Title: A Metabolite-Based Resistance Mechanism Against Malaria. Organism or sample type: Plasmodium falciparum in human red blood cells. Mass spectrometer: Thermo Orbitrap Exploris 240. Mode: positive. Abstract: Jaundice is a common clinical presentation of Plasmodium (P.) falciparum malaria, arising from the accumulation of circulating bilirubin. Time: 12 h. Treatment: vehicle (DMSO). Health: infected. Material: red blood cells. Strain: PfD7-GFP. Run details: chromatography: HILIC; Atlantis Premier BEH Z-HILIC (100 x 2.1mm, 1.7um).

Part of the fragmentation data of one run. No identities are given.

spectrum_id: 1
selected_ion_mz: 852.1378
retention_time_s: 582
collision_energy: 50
ions:
  128.9280: 999
  617.0444: 964
  357.7871: 948
  106.9349: 866
  233.9120: 844
  217.1715: 843

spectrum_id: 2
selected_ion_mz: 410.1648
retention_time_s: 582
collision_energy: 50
ions:
  239.1059: 999
  297.7765: 274
  258.7765: 267
  78.0145: 253
  369.1093: 241

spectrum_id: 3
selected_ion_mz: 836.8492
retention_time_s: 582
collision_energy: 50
ions:
  239.1057: 999
  183.8716: 359
  446.0098: 344
  447.4945: 336

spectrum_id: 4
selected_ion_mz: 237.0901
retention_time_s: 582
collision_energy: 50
ions:
  128.0947: 999
  97.0763: 691
  192.0561: 315
  163.0747: 204

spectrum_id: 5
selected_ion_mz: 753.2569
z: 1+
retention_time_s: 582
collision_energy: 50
ions:
  277.0616: 999
  279.0592: 872
  278.0641: 111
  131.8537: 102

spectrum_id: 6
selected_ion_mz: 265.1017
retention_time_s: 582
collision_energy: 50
ions:
  247.0918: 999
  114.0723: 119
  217.9645: 73
  68.9896: 69

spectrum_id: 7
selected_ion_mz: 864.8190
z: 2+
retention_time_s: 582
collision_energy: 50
ions:
  261.0878: 999
  277.0620: 461
  1296.7559: 194
  314.4332: 182
  270.8449: 164
  236.7812: 154

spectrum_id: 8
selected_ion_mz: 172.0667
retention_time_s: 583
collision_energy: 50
ions:
  60.0565: 999
  77.0273: 835
  126.1009: 585
  53.0518: 531
  54.0584: 456

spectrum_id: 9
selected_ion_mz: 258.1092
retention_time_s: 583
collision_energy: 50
ions:
  104.1069: 999
  124.9997: 290
  86.0965: 219
  184.0737: 107

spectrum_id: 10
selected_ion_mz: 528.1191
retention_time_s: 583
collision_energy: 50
ions:
  260.0114: 999
  157.1341: 631
  263.2056: 421
  208.0246: 394
  257.1737: 388
  409.3970: 374
  268.1679: 368
  142.0382: 362
  107.1326: 333

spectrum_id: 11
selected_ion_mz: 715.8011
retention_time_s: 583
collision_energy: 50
ions:
  239.1058: 999
  131.1178: 97
  240.1088: 52
  88.0755: 39
  152.0374: 34

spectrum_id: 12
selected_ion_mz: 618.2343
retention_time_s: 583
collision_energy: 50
ions:
  219.7445: 999
  456.4261: 981
  215.9590: 930
  77.9513: 883
